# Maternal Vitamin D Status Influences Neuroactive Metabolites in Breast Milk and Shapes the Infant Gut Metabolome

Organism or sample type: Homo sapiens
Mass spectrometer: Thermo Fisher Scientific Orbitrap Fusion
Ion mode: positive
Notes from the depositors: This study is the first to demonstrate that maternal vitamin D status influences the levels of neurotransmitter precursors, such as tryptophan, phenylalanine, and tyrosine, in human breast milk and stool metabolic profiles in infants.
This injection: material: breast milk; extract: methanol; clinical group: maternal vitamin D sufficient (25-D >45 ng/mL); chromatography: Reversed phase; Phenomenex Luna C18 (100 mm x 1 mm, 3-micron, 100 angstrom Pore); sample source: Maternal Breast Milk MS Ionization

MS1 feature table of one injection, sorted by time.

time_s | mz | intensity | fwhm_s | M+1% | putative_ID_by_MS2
3 | 129.0546 | 1.5e5 | 4 | - |
5 | 186.1852 | 1.6e5 | 2 | - |
8 | 129.0546 | 1.5e5 | 3 | - |
12 | 129.0546 | 1.5e5 | 4 | - |
13 | 129.0546 | 1.6e5 | 3 | - |
16 | 129.0546 | 1.6e5 | 3 | - |
20 | 129.0546 | 1.5e5 | 3 | - |
22 | 129.0546 | 1.5e5 | 3 | - |
26 | 129.0546 | 1.6e5 | 4 | - |
30 | 129.0546 | 1.5e5 | 3 | - |
32 | 129.0546 | 1.6e5 | 4 | - |
36 | 129.0546 | 1.6e5 | 5 | - |
41 | 129.0546 | 1.6e5 | 2 | - |
47 | 129.0546 | 1.6e5 | 9 | - |
51 | 129.0546 | 1.6e5 | 8 | - |
59 | 129.0546 | 1.6e5 | 2 | - |
65 | 184.9856 | 2.0e5 | 9 | 6 |
65 | 115.9641 | 1.4e5 | 9 | - |
73 | 129.0546 | 1.5e5 | 15 | - |
78 | 128.0192 | 1.5e6 | 4 | - |
81 | 151.0352 | 1.1e6 | 11 | 13 |
81 | 125.9862 | 8.4e5 | 11 | 3 |
81 | 100.0244 | 5.0e5 | 11 | - |
81 | 130.0168 | 2.6e5 | 11 | 3 |
81 | 129.0200 | 2.1e5 | 12 | 9 |
81 | 156.0142 | 1.9e5 | 11 | 5 |
82 | 123.0403 | 5.9e5 | 11 | 4 |
83 | 128.0192 | 1.8e6 | 10 | 2 |
83 | 110.0087 | 7.1e5 | 11 | 11 |
83 | 105.0033 | 2.4e5 | 12 | 11 |
83 | 102.9703 | 1.9e5 | 12 | - |
83 | 132.9982 | 1.7e5 | 11 | - |
83 | 241.9996 | 1.3e5 | 10 | 26 |
83 | 143.9968 | 3.3e5 | 12 | 4 |
83 | 167.0128 | 2.0e5 | 11 | - |
90 | 156.0768 | 2.4e5 | 17 | 7 | histidine, C6H9N3O2 [M+H]+
90 | 409.2706 | 1.7e6 | 11 | 22 |
91 | 393.2972 | 3.4e5 | 15 | 27 |
93 | 104.1070 | 7.9e5 | 11 | 5 | C5H14NO [M]+
93 | 122.9246 | 1.3e5 | 8 | - |
96 | 162.1124 | 1.1e6 | 12 | 8 | C7H16NO3+
96 | 129.0546 | 1.4e5 | 5 | - |
96 | 114.0662 | 3.9e5 | 12 | 4 |
100 | 241.0311 | 3.3e5 | 6 | 6 | Cystine, C6H12N2O4S2 [M+H]+
100 | 130.0498 | 1.6e6 | 3 | - |
100 | 203.5634 | 2.5e5 | 5 | 13 |
101 | 211.5521 | 2.5e5 | 5 | 16 |
101 | 443.0477 | 1.4e5 | 6 | - |
101 | 129.0546 | 1.4e5 | 4 | - |
101 | 191.0389 | 1.3e5 | 6 | - |
101 | 183.0501 | 1.9e5 | 6 | - |
101 | 174.0448 | 1.3e5 | 5 | - |
102 | 365.1052 | 1.7e6 | 6 | 13 |
102 | 354.1081 | 6.8e5 | 5 | 37 |
102 | 362.0970 | 4.0e5 | 5 | 29 |
102 | 127.0390 | 3.3e5 | 3 | - |
102 | 381.0784 | 6.2e6 | 6 | 11 |
102 | 525.1655 | 3.1e5 | 5 | 54 |
102 | 533.1543 | 1.9e5 | 6 | 43 |
102 | 370.5847 | 1.5e5 | 7 | - |
103 | 448.1656 | 4.1e5 | 8 | 20 |
103 | 418.1551 | 2.0e5 | 8 | 17 |
104 | 130.0498 | 2.1e6 | 10 | - | C5H8NO3+
104 | 129.0547 | 1.2e5 | 5 | - |
104 | 147.0764 | 2.3e6 | 11 | 6 |
104 | 489.1918 | 1.7e6 | 10 | 19 |
104 | 432.1707 | 7.9e5 | 11 | 19 |
105 | 127.0390 | 8.2e5 | 5 | - |
106 | 490.1757 | 2.4e6 | 15 | 20 |
106 | 148.0603 | 2.0e6 | 8 | - |
106 | 132.0767 | 7.2e5 | 11 | 4 |
106 | 462.1812 | 2.6e5 | 10 | 17 | C16H32NO14+
107 | 185.0766 | 3.1e5 | 5 | - |
108 | 145.0495 | 2.4e6 | 10 | - |
108 | 258.1097 | 7.8e6 | 14 | 8 | C8H21NO6P+
108 | 184.0732 | 6.0e6 | 14 | 5 |
108 | 327.1172 | 2.1e5 | 29 | - |
110 | 386.1654 | 1.6e5 | 21 | - |
111 | 127.0389 | 1.0e6 | 8 | - |
111 | 289.0917 | 2.2e5 | 29 | - | C12H17O8+
111 | 163.0600 | 4.5e6 | 29 | 6 |
111 | 181.0707 | 1.3e5 | 5 | - |
113 | 271.0811 | 2.3e5 | 28 | - |
114 | 505.1756 | 2.0e5 | 28 | - |
114 | 181.0707 | 1.4e5 | 4 | 9 |
114 | 389.1845 | 1.7e5 | 28 | - |
115 | 325.1124 | 1.3e7 | 30 | 12 |
115 | 343.1228 | 1.2e7 | 30 | 12 |
115 | 145.0495 | 2.5e6 | 24 | 7 | C6H9O4+
115 | 360.1500 | 4.0e5 | 45 | - |
115 | 307.1023 | 2.0e5 | 29 | - |
116 | 204.1230 | 5.6e5 | 9 | 11 | Acetylcarnitine, C9H18NO4 [M]+
116 | 403.1556 | 1.3e5 | 15 | - |
117 | 388.1809 | 1.2e6 | 28 | - |
120 | 471.1702 | 1.7e5 | 29 | - |
120 | 129.0546 | 1.2e5 | 6 | - |
123 | 309.1179 | 2.1e5 | 19 | - |
124 | 489.1807 | 4.0e5 | 19 | - |
125 | 181.0707 | 1.2e5 | 4 | - |
125 | 118.0863 | 2.4e5 | 7 | 5 | C5H12NO2+
126 | 460.2019 | 3.8e5 | 7 | - |
130 | 418.1915 | 1.6e5 | 15 | 18 |
131 | 542.1411 | 1.3e5 | 18 | 39 |
132 | 541.1404 | 2.4e5 | 20 | 47 |
132 | 354.1082 | 1.4e5 | 18 | 40 |
135 | 371.0833 | 2.3e5 | 23 | 32 |
135 | 362.0971 | 1.7e5 | 21 | - |
135 | 370.5847 | 1.6e5 | 32 | - |
137 | 370.0830 | 5.2e5 | 30 | - |
141 | 442.0399 | 1.4e5 | 31 | - |
145 | 172.9770 | 1.4e5 | 28 | - |
152 | 310.1132 | 1.9e5 | 12 | 15 | C11H20NO9+
157 | 129.0546 | 1.5e5 | 40 | - |
173 | 443.0477 | 1.3e5 | 45 | - |
180 | 634.2173 | 4.4e5 | 19 | 28 | C23H40NO19+
180 | 123.0553 | 1.8e5 | 6 | 7 |
181 | 454.1549 | 4.1e5 | 9 | 21 | C17H28NO13+
185 | 169.0356 | 3.2e5 | 8 | 5 |
193 | 370.0831 | 2.2e5 | 43 | - |
196 | 182.0812 | 1.2e5 | 16 | - |
213 | 132.1019 | 2.5e5 | 19 | - |
215 | 129.0546 | 1.6e5 | 58 | - | C6H9O3+
220 | 291.9511 | 2.5e5 | 39 | - |
237 | 129.0546 | 1.6e5 | 27 | - |
263 | 129.0546 | 1.5e5 | 5 | - |
266 | 129.0546 | 1.5e5 | 3 | - |
274 | 129.0546 | 1.5e5 | 9 | - |
276 | 645.7252 | 2.0e5 | 27 | 25 |
278 | 129.0546 | 1.6e5 | 12 | - |
296 | 167.0554 | 1.7e5 | 346 | - |
299 | 129.0546 | 1.5e5 | 12 | - |
320 | 129.0546 | 1.5e5 | 12 | - |
328 | 129.0546 | 1.5e5 | 7 | - |
332 | 129.0546 | 1.5e5 | 4 | - |
334 | 129.0546 | 1.5e5 | 7 | - |
348 | 129.0546 | 1.5e5 | 11 | - |
354 | 129.0546 | 1.6e5 | 7 | - |
363 | 129.0546 | 1.5e5 | 8 | - |
372 | 129.0546 | 1.4e5 | 4 | - |
383 | 129.0546 | 1.4e5 | 3 | - |
389 | 129.0546 | 1.5e5 | 5 | - |
408 | 129.0546 | 1.5e5 | 5 | - |
410 | 129.0546 | 1.5e5 | 3 | - |
413 | 129.0546 | 1.4e5 | 2 | - |
414 | 141.9586 | 2.4e5 | 360 | - |
415 | 129.0546 | 1.4e5 | 4 | - |
424 | 166.0862 | 3.0e5 | 21 | 9 | C9H12NO2+
426 | 129.0546 | 1.5e5 | 10 | - |
452 | 129.0546 | 1.5e5 | 27 | - |
469 | 129.0546 | 1.5e5 | 11 | - |
481 | 129.0546 | 1.3e5 | 2 | - |
485 | 129.0546 | 1.5e5 | 7 | - |
489 | 129.0546 | 1.4e5 | 7 | - |
498 | 129.0546 | 1.4e5 | 5 | - |
502 | 129.0546 | 1.4e5 | 4 | - |
515 | 129.0546 | 1.4e5 | 3 | - |
522 | 129.0546 | 1.4e5 | 7 | - |
527 | 129.0546 | 1.4e5 | 3 | - |
535 | 129.0546 | 1.4e5 | 7 | - |
543 | 179.0927 | 1.7e5 | 150 | - | C8H11N4O+
552 | 129.0546 | 1.3e5 | 4 | - |
557 | 129.0546 | 1.4e5 | 7 | - |
560 | 129.0546 | 1.3e5 | 2 | - |
566 | 129.0546 | 1.3e5 | 4 | - |
572 | 129.0546 | 1.3e5 | 4 | - |
578 | 129.0546 | 1.3e5 | 4 | - |
581 | 129.0546 | 1.3e5 | 4 | - |
585 | 220.1178 | 1.5e6 | 8 | 10 | pantothenic acid, C9H17NO5 [M+H]+
589 | 240.1805 | 1.2e5 | 26 | 10 |
591 | 181.0719 | 7.3e5 | 8 | 8 | C7H9N4O2+
591 | 205.0971 | 1.3e5 | 9 | 15 |
591 | 188.0706 | 1.2e5 | 9 | 11 |
592 | 129.0546 | 1.3e5 | 8 | - |
598 | 129.0546 | 1.3e5 | 5 | - |
607 | 129.0546 | 1.2e5 | 4 | - |
617 | 129.0546 | 1.3e5 | 9 | - |
625 | 129.0546 | 1.3e5 | 12 | - |
634 | 129.0546 | 1.3e5 | 5 | - |
635 | 284.2066 | 5.6e5 | 11 | 13 |
635 | 181.0720 | 1.3e5 | 8 | 9 |
635 | 239.1488 | 5.5e5 | 11 | 10 |
643 | 113.9637 | 3.8e5 | 242 | - |
652 | 129.0546 | 1.2e5 | 14 | - |
654 | 186.9562 | 3.7e5 | 118 | - |
664 | 283.1750 | 5.9e5 | 9 | 13 |
665 | 328.2328 | 7.2e5 | 8 | 15 |
665 | 300.2016 | 2.1e5 | 9 | 14 | C12H26O7 [M+NH4]+
670 | 129.0546 | 1.2e5 | 9 | - |
673 | 186.9562 | 3.8e5 | 16 | - |
678 | 129.0546 | 1.2e5 | 3 | - |
683 | 186.9562 | 4.5e5 | 7 | - |
683 | 113.9637 | 3.9e5 | 5 | 3 |
684 | 372.2589 | 8.7e5 | 8 | - |
684 | 327.2012 | 6.7e5 | 8 | 16 | C14H30O8 [M+H]+
684 | 344.2278 | 5.4e5 | 8 | 17 | C14H30O8 [M+NH4]+
684 | 186.9562 | 4.4e5 | 2 | - |
684 | 416.3731 | 3.5e5 | 443 | - |
685 | 373.2623 | 1.7e5 | 8 | - |
685 | 128.9508 | 1.4e5 | 537 | - |
686 | 158.9613 | 4.6e5 | 604 | - |
